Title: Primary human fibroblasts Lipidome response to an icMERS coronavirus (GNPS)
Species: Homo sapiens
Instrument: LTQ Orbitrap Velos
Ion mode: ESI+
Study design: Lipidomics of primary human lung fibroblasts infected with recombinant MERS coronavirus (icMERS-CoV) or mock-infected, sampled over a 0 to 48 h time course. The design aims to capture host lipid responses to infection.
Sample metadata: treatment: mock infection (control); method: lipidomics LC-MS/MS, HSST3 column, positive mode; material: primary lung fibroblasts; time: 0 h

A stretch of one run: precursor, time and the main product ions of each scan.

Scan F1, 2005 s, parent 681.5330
strong (>30%): 323.292 397.313
medium (5-30%): 663.628
weak (<5%): 324.235 379.341 415.409 651.782

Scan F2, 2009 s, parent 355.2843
strong (>30%): 233.153 299.163
medium (5-30%): 149.059 177.090 285.009 296.330 312.326
weak (<5%): 95.085 97.101 109.101 123.117 242.247 243.102 266.998 313.328 324.326 336.360 338.341 355.289

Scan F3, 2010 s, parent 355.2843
strong (>30%): 131.023 243.183 299.205 337.331
medium (5-30%): 112.989 233.149 242.306 267.106 297.322 309.289 319.290 327.404 336.391 338.327
weak (<5%): 225.134 281.328 282.954

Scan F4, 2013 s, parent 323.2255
strong (>30%): 305.273
medium (5-30%): 97.068 111.134 123.107 125.088 137.141 168.216 169.205 235.230 239.150 263.216 265.259 267.248 277.250 287.241 306.275
weak (<5%): 95.032 109.133 153.130 183.164 197.213 279.253

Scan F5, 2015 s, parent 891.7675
strong (>30%): 607.496
medium (5-30%): 706.797 731.978 804.634 805.657 831.743 833.742 846.543 867.328 873.705 874.698
weak (<5%): 285.894 491.403 533.429 675.207 753.538 783.795 817.671 832.661 848.657 855.825 857.719

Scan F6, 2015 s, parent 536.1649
strong (>30%): 149.044 281.050 299.061 415.035
medium (5-30%): 167.055 221.083 223.063 239.094 326.964 341.017 344.975 359.028
weak (<5%): 147.065 225.042 355.069

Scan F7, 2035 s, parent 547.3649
strong (>30%): 515.606 528.972 529.590 530.485
medium (5-30%): 421.451 459.483 473.495 487.387 488.504 489.570 491.466 503.616 511.540 514.661
weak (<5%): 366.268 431.452 445.518 471.369 475.421 500.656 504.526 538.633

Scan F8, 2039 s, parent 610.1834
strong (>30%): 149.044 221.084 239.094 285.009 299.061 355.069
medium (5-30%): 167.055 225.042 266.998 281.050 344.975 400.984 415.036 418.994
weak (<5%): 268.978 324.228 326.964 339.037 341.017 359.027

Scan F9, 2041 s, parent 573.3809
strong (>30%): 555.502
medium (5-30%): 271.267 287.315 291.234 323.289 369.334 383.329 440.449 441.425 447.432 469.407 471.698 477.742 488.221 513.267 515.438 516.493 517.473 527.475 541.460 554.647 556.448

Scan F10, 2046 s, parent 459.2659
strong (>30%): 347.139 403.202
medium (5-30%): 246.102 247.105 291.077 459.261
weak (<5%): 197.035 248.111 443.189

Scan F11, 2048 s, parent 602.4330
strong (>30%): 515.523 583.799 584.587 585.496
medium (5-30%): 317.986 414.445 489.397 514.594 521.562 539.362 542.134 542.964 544.016 544.639 545.529 546.508 558.872 567.405 569.688 570.584
weak (<5%): 486.324 566.692

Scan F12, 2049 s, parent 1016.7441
strong (>30%): 227.172
medium (5-30%): 271.271 359.244 999.835
weak (<5%): 228.214 255.313 315.303 403.351 998.829

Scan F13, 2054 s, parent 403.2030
strong (>30%): 347.122
medium (5-30%): 286.320 385.326
weak (<5%): 291.088 329.193 347.972 384.439 386.394

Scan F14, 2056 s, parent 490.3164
strong (>30%): 377.187 378.190 434.252
medium (5-30%): 234.156 252.167 322.127 433.248 490.314
weak (<5%): 205.156 206.161 233.153 235.159 251.163 253.169 321.124

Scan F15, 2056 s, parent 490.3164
strong (>30%): 434.284 473.380
medium (5-30%): 378.237 433.312
weak (<5%): 377.209 435.094 472.527

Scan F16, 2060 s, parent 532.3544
strong (>30%): 476.309 514.495 515.366
medium (5-30%): 269.187 271.215 309.333 402.350 404.361 420.425 429.332 431.429 447.172 458.242 472.334 473.534 475.362 477.236 487.651 496.713 497.472 513.732 517.315

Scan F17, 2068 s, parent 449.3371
strong (>30%): 431.431
medium (5-30%): 389.352 391.386 432.300 433.167
weak (<5%): 123.100 151.141 247.223 279.341 291.318 305.373 321.339 333.346 336.277 373.349 375.381 376.370 379.366 393.423 417.485 419.480 421.504

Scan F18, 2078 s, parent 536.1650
strong (>30%): 149.044 281.050 299.061 415.035
medium (5-30%): 104.107 167.055 221.083 223.063 239.094 341.017 344.975 359.027 503.105
weak (<5%): 147.065 225.042 297.082 326.965 355.069

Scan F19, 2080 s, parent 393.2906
strong (>30%): 149.011 150.026 280.179 281.174 335.377 375.399
medium (5-30%): 109.088 113.066 114.119 151.031 167.037 168.015 169.078 261.192 262.251 263.237 279.208 333.400 337.276 357.380 374.425 376.276

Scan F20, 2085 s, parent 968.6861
strong (>30%): 227.193
medium (5-30%): 594.254 951.623
weak (<5%): 271.263 359.297 487.510 531.500 725.680

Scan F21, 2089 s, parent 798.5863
strong (>30%): 591.738 613.681 711.685 739.741 780.762
medium (5-30%): 184.126 208.124 425.454 487.868 513.756 606.554 615.708 636.659 700.939 713.688 721.756 738.698 754.853 755.670 762.463 779.762 781.549

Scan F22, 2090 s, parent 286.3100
strong (>30%): 177.055 268.266 269.223
medium (5-30%): 223.087 225.082 226.240 244.303 258.229
weak (<5%): 154.198 159.124 199.107 230.118

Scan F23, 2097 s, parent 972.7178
strong (>30%): 227.151
medium (5-30%): 271.227 359.271 955.667
weak (<5%): 228.128 954.513

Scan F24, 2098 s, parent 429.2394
strong (>30%): 318.904 341.056 411.419
medium (5-30%): 208.913 359.147 373.297 410.439
weak (<5%): 165.185 227.142 271.229 275.171 301.316 302.273 303.275 319.954 329.340 345.338 369.250 371.288 383.404 385.234 412.300

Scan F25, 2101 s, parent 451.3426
strong (>30%): 433.471
medium (5-30%): 391.294 392.269 393.338 395.417 415.456 419.475 434.309
weak (<5%): 151.149 183.056 239.259 251.235 265.253 283.247 323.333 335.380 351.414 377.418 407.370 408.331 423.474

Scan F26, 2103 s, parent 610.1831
strong (>30%): 355.069
medium (5-30%): 149.044 221.083 239.094 281.050 285.009 299.061 344.975 400.984 415.036 418.994
weak (<5%): 167.055 225.042 266.998 489.053

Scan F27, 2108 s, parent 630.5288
strong (>30%): 518.513
medium (5-30%): 475.516 476.507
weak (<5%): 363.376 519.465 558.671 612.585 615.683

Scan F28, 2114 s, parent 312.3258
strong (>30%): 312.325
medium (5-30%): 311.293 311.315 312.361
weak (<5%): 312.207 312.220 312.253

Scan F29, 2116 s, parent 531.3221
strong (>30%): 475.324
medium (5-30%): 419.266 475.972
weak (<5%): 513.500

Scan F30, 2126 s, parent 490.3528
strong (>30%): 473.379
medium (5-30%): 273.123 434.293 455.338 472.419
weak (<5%): 151.098 324.401 329.263 432.426 433.405 454.462

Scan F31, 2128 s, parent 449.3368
strong (>30%): 431.427
medium (5-30%): 305.294 375.345 376.242 389.360 391.368 413.333 417.491 432.466
weak (<5%): 151.160 181.136 191.194 193.131 229.080 321.363 327.317 349.354 392.240 393.282 403.401 405.444 433.252

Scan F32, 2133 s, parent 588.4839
strong (>30%): 530.457 570.519 571.496
medium (5-30%): 399.335 457.188 476.373 487.516 500.395 503.238 512.542 516.463 526.486 528.639 529.541 531.528 542.608 545.237 552.600 553.444 556.518 569.586 580.055

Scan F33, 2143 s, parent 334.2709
strong (>30%): 316.291 317.141
medium (5-30%): 97.084 101.122 111.001 121.104 123.103 166.098 169.113 171.119 189.179 193.197 205.199 207.226 222.205 232.159 249.033 250.267 257.172 274.163 293.794 299.282

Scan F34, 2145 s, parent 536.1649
strong (>30%): 149.044 281.050 299.061 415.035
medium (5-30%): 104.107 167.055 221.084 223.063 239.094 326.965 341.017 344.975 359.028
weak (<5%): 147.065 184.073 225.043 355.070

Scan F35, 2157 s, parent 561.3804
strong (>30%): 501.463 543.581 544.358
medium (5-30%): 361.384 431.342 449.445 459.443 477.316 485.529 487.468 499.545 502.397 503.511 505.427 515.622 517.468 520.575 525.531 526.516 529.658 542.713 545.232

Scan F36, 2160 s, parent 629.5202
strong (>30%): 517.500
medium (5-30%): 431.388 461.410 475.526 476.492 487.491 518.500 543.579 611.585
weak (<5%): 364.340 573.604 599.700 612.495

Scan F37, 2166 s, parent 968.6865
strong (>30%): 227.200
medium (5-30%): 171.137 283.262
weak (<5%): 111.044 199.168 255.231

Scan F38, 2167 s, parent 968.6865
strong (>30%): 227.189 283.264
medium (5-30%): 228.105 950.889 951.808
weak (<5%): 359.438 926.462 936.705

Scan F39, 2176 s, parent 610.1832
strong (>30%): 221.083 285.009 355.068
medium (5-30%): 149.044 167.055 239.094 281.050 299.061 344.975 400.983 415.035 418.994
weak (<5%): 225.042 266.998

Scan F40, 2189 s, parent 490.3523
strong (>30%): 473.242
medium (5-30%): 329.204 455.356
weak (<5%): 378.319 430.322 434.348 454.424

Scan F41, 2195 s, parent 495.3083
strong (>30%): 448.515 477.429
medium (5-30%): 341.373 435.384 436.465 437.472 439.251 449.344 453.098 463.399 476.482 478.388
weak (<5%): 257.160 363.320 381.341 382.420 405.409 410.276 419.431 421.363 451.353 459.512

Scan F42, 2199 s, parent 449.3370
strong (>30%): 431.412
medium (5-30%): 123.076 389.411 391.358 393.247 413.441 417.445 432.409 433.240
weak (<5%): 151.130 165.133 177.057 179.127 235.174 277.274 289.264 335.416 349.322 361.258 407.348 419.186 421.494

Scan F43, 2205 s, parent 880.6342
strong (>30%): 227.171
medium (5-30%): 487.464 863.765
weak (<5%): 227.985 531.500 793.624 862.674

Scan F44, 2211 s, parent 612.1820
strong (>30%): 355.069 356.069 357.066
medium (5-30%): 149.044 167.055 221.083 222.084 223.080 239.094 241.090 281.050 283.047 285.009 286.008 287.006 299.061 300.061 301.058 402.981 417.033 420.992
weak (<5%): 346.974

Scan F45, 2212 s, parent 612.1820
strong (>30%): 355.106 356.107 357.100
medium (5-30%): 281.126 373.141 579.138 594.537 595.365
weak (<5%): 221.082 282.137 283.099 371.244 372.198 552.559 554.518 556.470 593.482

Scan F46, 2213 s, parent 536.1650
strong (>30%): 149.044 281.050 299.061 415.035
medium (5-30%): 167.055 221.084 223.063 239.094 341.017 344.975 359.027
weak (<5%): 147.065 225.042 326.964 355.068 503.106

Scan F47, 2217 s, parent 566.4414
strong (>30%): 369.447 548.569 549.511
medium (5-30%): 255.175 309.262 311.272 338.319 366.454 450.424 463.363 479.267 481.356 506.457 507.379 508.453 511.399 513.438 523.161 530.587 531.480 534.304 535.314

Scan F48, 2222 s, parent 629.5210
strong (>30%): 517.396 629.520
medium (5-30%): 431.335 475.398 543.460
weak (<5%): 363.273 461.333 487.398 500.405 557.476 614.497

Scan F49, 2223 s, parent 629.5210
strong (>30%): 517.468
medium (5-30%): 431.428 475.504 487.501 543.554
weak (<5%): 364.353 461.442 518.144 599.623

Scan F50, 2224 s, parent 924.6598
strong (>30%): 227.200
medium (5-30%): 171.137 283.262
weak (<5%): 111.044 255.231

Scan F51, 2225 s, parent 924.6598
strong (>30%): 227.185
medium (5-30%): 283.245 906.767 907.768
weak (<5%): 199.162 725.610 867.154

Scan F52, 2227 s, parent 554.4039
strong (>30%): 296.330 297.333 535.597
medium (5-30%): 98.099 123.080 186.088 269.110 409.438 412.928 473.837 492.271 536.591

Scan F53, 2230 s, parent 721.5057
strong (>30%): 184.073
medium (5-30%): 185.076 309.283
weak (<5%): 113.061 125.835 144.916 177.094 203.043 212.245 238.792 376.923 385.436 469.774 473.408 495.410 512.681 566.733 597.953

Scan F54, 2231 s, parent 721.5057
strong (>30%): 571.493 661.547 663.630 703.472 704.579
medium (5-30%): 184.175 309.282 468.444 476.394 559.507 591.638 606.527 619.089 623.719 636.320 644.926 647.486 662.505 685.724 686.612 689.593 709.747

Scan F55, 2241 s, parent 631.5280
strong (>30%): 518.477 519.459
medium (5-30%): 432.409 433.407 477.489 489.483 517.532 544.523 545.533
weak (<5%): 365.383 431.379 462.480 463.409 476.501 488.483 601.560 613.580

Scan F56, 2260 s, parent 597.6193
strong (>30%): 298.318 299.307 300.312
medium (5-30%): 579.497 580.557
weak (<5%): 539.570 541.418

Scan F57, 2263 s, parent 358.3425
strong (>30%): 298.367 340.351
medium (5-30%): 341.253
weak (<5%): 246.184 299.035

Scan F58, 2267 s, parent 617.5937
strong (>30%): 227.150 255.193 599.608
medium (5-30%): 199.192 228.233 256.218 277.207 283.285 348.814 439.265 487.698 530.530 557.319 558.455 559.448 561.560 574.338 581.617 582.471 600.542 609.147 610.008

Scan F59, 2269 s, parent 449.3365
strong (>30%): 431.444
medium (5-30%): 123.128 389.269 391.387 393.357 403.375 413.372 419.494 432.440 433.235
weak (<5%): 137.080 165.195 193.152 291.271 293.310 347.370 361.432 375.297 390.378 414.252 417.424 421.445

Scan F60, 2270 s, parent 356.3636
strong (>30%): 338.348 339.262
medium (5-30%): 104.118 267.234 268.120 269.200 296.361 300.342 311.270 320.368
weak (<5%): 165.942 194.237 209.011 223.190 231.152 272.229 277.245 283.233 285.358 299.279 312.151 325.778
